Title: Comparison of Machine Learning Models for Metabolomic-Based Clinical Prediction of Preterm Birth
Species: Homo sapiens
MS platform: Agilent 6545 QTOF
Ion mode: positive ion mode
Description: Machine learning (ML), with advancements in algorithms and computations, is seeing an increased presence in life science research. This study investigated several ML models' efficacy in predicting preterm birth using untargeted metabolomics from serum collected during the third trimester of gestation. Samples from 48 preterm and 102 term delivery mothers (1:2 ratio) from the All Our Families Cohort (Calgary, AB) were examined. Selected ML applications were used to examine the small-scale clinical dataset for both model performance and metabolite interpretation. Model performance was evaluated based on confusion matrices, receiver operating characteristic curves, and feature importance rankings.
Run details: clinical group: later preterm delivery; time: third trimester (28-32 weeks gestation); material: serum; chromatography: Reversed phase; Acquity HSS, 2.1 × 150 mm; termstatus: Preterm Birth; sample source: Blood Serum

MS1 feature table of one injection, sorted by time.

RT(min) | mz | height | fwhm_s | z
2.16 | 156.063 | 1.5e3 | 6 | -
2.16 | 215.089 | 1.4e3 | 10 | -
2.16 | 242.100 | 9.6e2 | 8 | -
2.16 | 187.094 | 2.6e3 | 7 | -
2.17 | 191.079 | 3.9e3 | 8 | -
2.18 | 203.089 | 7.2e2 | 16 | -
2.18 | 163.034 | 6.8e2 | 5 | -
2.19 | 124.076 | 9.2e2 | 7 | -
2.19 | 162.091 | 7.3e2 | 7 | -
2.19 | 132.053 | 7.1e2 | 6 | -
2.19 | 227.052 | 6.9e2 | 6 | -
2.20 | 101.060 | 1.0e3 | 7 | -
2.20 | 186.074 | 6.3e2 | 8 | -
2.21 | 99.044 | 2.0e3 | 6 | -
2.21 | 240.084 | 1.2e3 | 7 | -
2.21 | 124.028 | 2.2e3 | 8 | -
2.21 | 299.047 | 9.9e2 | 5 | -
2.21 | 277.065 | 8.8e2 | 5 | -
2.22 | 155.001 | 2.7e3 | 7 | -
2.22 | 247.049 | 2.2e3 | 7 | -
2.22 | 98.518 | 1.3e3 | 7 | -
2.23 | 267.134 | 6.6e2 | 6 | -
2.23 | 212.000 | 5.9e2 | 7 | -
2.24 | 139.036 | 2.5e3 | 9 | -
2.24 | 320.095 | 8.7e2 | 9 | -
2.25 | 157.047 | 2.3e3 | 7 | -
2.25 | 193.045 | 1.0e3 | 7 | -
2.25 | 168.065 | 8.7e2 | 10 | -
2.26 | 113.060 | 8.5e2 | 7 | -
2.27 | 98.060 | 6.9e2 | 6 | -
2.29 | 213.073 | 4.8e3 | 10 | -
2.29 | 204.123 | 9.3e2 | 8 | -
2.29 | 247.129 | 2.6e3 | 7 | 1
2.32 | 61.008 | 8.1e2 | 29 | -
2.33 | 152.069 | 1.7e3 | 15 | -
2.34 | 156.063 | 3.0e3 | 7 | -
2.34 | 237.112 | 6.0e2 | 5 | -
2.36 | 155.068 | 8.2e2 | 7 | -
2.36 | 164.033 | 7.0e2 | 7 | -
2.37 | 228.969 | 6.2e2 | 20 | -
2.41 | 217.098 | 8.5e2 | 9 | -
2.41 | 195.082 | 2.8e3 | 17 | -
2.42 | 130.086 | 4.4e3 | 11 | 1
2.42 | 239.139 | 7.1e2 | 9 | -
2.43 | 157.096 | 3.4e3 | 4 | -
2.43 | 111.092 | 1.9e3 | 5 | -
2.43 | 229.104 | 7.7e2 | 13 | -
2.43 | 306.150 | 1.5e3 | 39 | -
2.43 | 279.100 | 8.1e2 | 7 | -
2.43 | 247.105 | 8.1e2 | 10 | -
2.43 | 116.070 | 5.8e2 | 14 | -
2.44 | 305.085 | 6.2e2 | 9 | -
2.44 | 163.034 | 4.5e3 | 5 | -
2.44 | 227.186 | 1.1e3 | 10 | -
2.44 | 136.076 | 9.8e2 | 6 | -
2.45 | 234.133 | 4.2e3 | 10 | -
2.45 | 215.053 | 3.2e3 | 11 | 1
2.45 | 202.144 | 1.5e3 | 8 | -
2.45 | 168.063 | 9.2e2 | 9 | -
2.45 | 141.052 | 6.6e2 | 5 | -
2.45 | 192.065 | 6.2e2 | 9 | -
2.46 | 209.092 | 2.9e3 | 7 | 1
2.46 | 216.123 | 9.6e2 | 6 | -
2.46 | 260.149 | 9.0e2 | 12 | -
2.48 | 275.110 | 6.4e2 | 20 | -
2.49 | 123.061 | 1.8e3 | 15 | -
2.49 | 226.105 | 7.3e2 | 7 | -
2.50 | 172.097 | 1.8e3 | 9 | -
2.51 | 199.144 | 8.4e2 | 5 | -
2.51 | 239.089 | 6.1e2 | 8 | -
2.52 | 221.126 | 1.3e3 | 6 | -
2.53 | 105.044 | 5.7e2 | 7 | -
2.53 | 210.050 | 3.9e3 | 7 | -
2.53 | 265.155 | 2.2e3 | 6 | 1
2.53 | 243.083 | 1.8e3 | 14 | -
2.53 | 105.070 | 1.1e3 | 7 | -
2.53 | 250.038 | 1.1e3 | 6 | -
2.53 | 296.080 | 8.6e2 | 8 | -
2.54 | 188.069 | 4.3e3 | 6 | 1
2.54 | 91.055 | 2.6e3 | 7 | -
2.54 | 471.230 | 8.0e2 | 9 | -
2.55 | 185.079 | 4.7e3 | 13 | -
2.55 | 225.123 | 2.6e3 | 12 | -
2.55 | 283.165 | 1.5e3 | 16 | 1
2.55 | 102.047 | 1.2e3 | 7 | -
2.55 | 119.073 | 8.9e2 | 6 | -
2.55 | 282.120 | 7.9e2 | 5 | -
2.55 | 118.065 | 7.4e2 | 8 | -
2.55 | 77.039 | 2.1e3 | 8 | -
2.55 | 93.070 | 1.5e3 | 7 | -
2.55 | 280.092 | 6.1e2 | 6 | -
2.56 | 175.108 | 1.1e3 | 9 | -
2.57 | 211.057 | 6.9e2 | 14 | -
2.58 | 98.060 | 8.3e2 | 8 | -
2.59 | 118.047 | 1.8e3 | 6 | -
2.59 | 328.138 | 1.7e3 | 17 | -
2.59 | 87.081 | 1.5e3 | 5 | -
2.60 | 189.044 | 4.1e3 | 5 | 1
2.60 | 92.536 | 1.5e3 | 7 | -
2.60 | 279.131 | 7.6e2 | 8 | -
2.60 | 310.128 | 7.3e2 | 16 | -
2.60 | 273.094 | 7.2e2 | 10 | -
2.63 | 199.058 | 2.3e3 | 10 | -
2.63 | 184.029 | 8.2e2 | 7 | -
2.63 | 113.060 | 7.9e2 | 6 | -
2.63 | 193.045 | 7.7e2 | 9 | -
2.63 | 222.128 | 6.0e2 | 8 | -
2.63 | 227.089 | 4.3e3 | 14 | -
2.64 | 90.029 | 7.4e2 | 6 | -
2.64 | 187.058 | 1.2e3 | 6 | -
2.64 | 224.089 | 8.5e2 | 8 | -
2.65 | 191.069 | 8.1e2 | 7 | -
2.67 | 237.107 | 6.7e2 | 6 | -
2.67 | 96.961 | 6.1e2 | 100 | -
2.68 | 158.118 | 1.5e3 | 6 | -
2.68 | 81.521 | 9.6e2 | 23 | -
2.69 | 90.091 | 3.2e3 | 9 | -
2.69 | 114.092 | 1.7e3 | 8 | -
2.69 | 173.081 | 1.2e3 | 10 | -
2.69 | 215.125 | 6.4e2 | 8 | -
2.70 | 285.178 | 2.2e3 | 5 | -
2.70 | 204.123 | 1.2e3 | 6 | -
2.71 | 125.071 | 3.2e3 | 6 | -
2.72 | 158.003 | 1.0e3 | 95 | -
2.74 | 180.102 | 9.0e2 | 6 | -
2.74 | 170.081 | 8.7e2 | 9 | -
2.74 | 169.084 | 1.3e3 | 8 | -
2.75 | 270.145 | 7.0e2 | 5 | -
2.75 | 327.227 | 6.4e2 | 6 | -
2.76 | 186.074 | 1.5e3 | 5 | -
2.76 | 187.095 | 1.0e3 | 6 | -
2.76 | 217.104 | 7.7e2 | 9 | -
2.76 | 139.076 | 1.7e3 | 6 | -
2.77 | 146.041 | 1.1e3 | 6 | -
2.77 | 97.065 | 8.6e2 | 7 | -
2.78 | 125.060 | 1.9e3 | 5 | -
2.79 | 120.531 | 1.0e3 | 6 | -
2.79 | 195.063 | 9.7e2 | 5 | -
2.79 | 326.243 | 8.1e2 | 6 | -
2.79 | 90.008 | 6.0e2 | 50 | -
2.80 | 169.066 | 1.0e3 | 6 | -
2.81 | 295.128 | 1.9e3 | 5 | 1
2.81 | 291.134 | 5.9e2 | 8 | -
2.82 | 89.507 | 4.3e3 | 70 | -
2.82 | 132.004 | 2.5e3 | 115 | -
2.82 | 164.069 | 1.1e3 | 8 | -
2.82 | 239.089 | 8.4e2 | 7 | -
2.82 | 185.042 | 1.3e3 | 5 | -
2.82 | 128.951 | 1.2e3 | 118 | -
2.82 | 224.127 | 1.0e3 | 7 | -
2.82 | 240.085 | 8.6e2 | 7 | -
2.83 | 321.141 | 3.7e3 | 6 | 1
2.83 | 334.173 | 1.9e3 | 6 | 1
2.83 | 205.095 | 8.8e2 | 7 | -
2.84 | 307.162 | 2.0e3 | 6 | -
2.84 | 299.159 | 1.5e3 | 7 | -
2.84 | 216.123 | 3.1e3 | 4 | -
2.84 | 269.150 | 9.8e2 | 8 | -
2.85 | 185.078 | 2.5e3 | 7 | -
2.85 | 147.053 | 1.1e3 | 8 | -
2.85 | 186.957 | 7.1e2 | 53 | -
2.86 | 320.157 | 1.9e3 | 5 | -
2.86 | 221.090 | 6.9e2 | 7 | -
2.87 | 207.088 | 4.4e3 | 5 | -
2.87 | 171.063 | 3.0e3 | 5 | -
2.87 | 182.079 | 1.7e3 | 6 | -
2.87 | 224.090 | 1.3e3 | 7 | -
2.87 | 215.089 | 1.1e3 | 6 | -
2.87 | 309.180 | 6.6e2 | 4 | -
2.88 | 84.959 | 1.9e3 | 115 | -
2.89 | 123.092 | 1.3e3 | 13 | -
2.89 | 167.068 | 2.2e3 | 5 | -
2.89 | 208.094 | 1.0e3 | 7 | -
2.89 | 315.190 | 8.3e2 | 4 | -
2.89 | 130.065 | 7.0e2 | 9 | -
2.90 | 118.123 | 9.5e2 | 118 | -
2.90 | 212.128 | 7.9e2 | 7 | -
2.90 | 61.008 | 9.4e2 | 50 | -
2.91 | 342.155 | 1.1e3 | 5 | -
2.91 | 171.582 | 7.7e2 | 4 | -
2.91 | 244.154 | 1.5e3 | 4 | -
2.92 | 229.104 | 3.4e3 | 18 | 1
2.92 | 302.147 | 1.7e3 | 6 | -
2.93 | 227.126 | 5.9e2 | 4 | -
2.94 | 155.069 | 8.8e2 | 12 | -
2.95 | 102.092 | 2.5e3 | 5 | -
2.95 | 107.542 | 7.6e2 | 4 | -
2.95 | 219.054 | 3.0e3 | 4 | -
2.95 | 117.039 | 2.9e3 | 4 | -
2.95 | 116.070 | 2.8e3 | 6 | -
2.95 | 209.079 | 1.1e3 | 6 | -
2.96 | 279.075 | 3.5e3 | 4 | 1
2.96 | 164.069 | 1.4e3 | 6 | -
2.96 | 212.149 | 9.4e2 | 5 | -
2.96 | 181.047 | 2.6e3 | 7 | -
2.96 | 233.078 | 7.4e2 | 5 | -
2.96 | 87.028 | 7.0e2 | 4 | -
2.97 | 188.032 | 1.1e3 | 4 | -
2.97 | 333.201 | 7.8e2 | 4 | -
2.97 | 125.107 | 2.4e3 | 5 | -
